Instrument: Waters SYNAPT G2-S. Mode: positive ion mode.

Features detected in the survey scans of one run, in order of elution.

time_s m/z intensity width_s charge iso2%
35 129.015 1.8e4 17 - -
35 144.992 8.5e3 25 - -
40 114.067 1.1e5 16 - -
40 137.071 2.2e4 16 - -
40 182.079 1.6e4 25 - -
40 170.092 1.3e4 21 1 19
40 118.087 7.2e3 49 - -
40 161.101 4.4e3 20 - -
40 109.076 1.8e3 17 - -
44 144.102 4.2e6 12 1 -
44 138.055 4.2e4 21 - -
44 166.084 2.1e4 25 - -
44 182.058 1.8e4 24 - -
44 141.066 1.0e4 12 - -
44 180.894 4.7e3 16 - -
44 132.077 3.1e3 12 - -
44 164.920 2.7e3 16 - -
44 110.060 1.8e3 24 - -
44 277.091 1.7e3 12 - -
44 157.061 1.5e3 12 - -
47 229.155 3.1e5 36 - -
47 217.155 2.1e5 12 - -
47 142.086 3.1e4 12 - -
47 146.092 2.1e4 24 - -
47 153.066 1.8e4 12 - -
47 158.118 1.4e4 12 - -
47 100.076 1.4e4 16 - -
47 269.074 7.9e3 12 - -
47 130.050 7.9e3 25 - -
47 112.051 7.0e3 16 - -
47 116.071 6.3e3 16 - -
47 245.077 5.8e3 24 - -
47 156.077 5.4e3 16 - -
47 130.086 4.4e3 21 - -
47 114.055 4.3e3 12 - -
47 128.071 4.3e3 16 - -
47 154.062 4.2e3 12 - -
47 144.065 3.4e3 12 - -
47 184.059 3.0e3 12 - -
47 154.050 3.0e3 12 - -
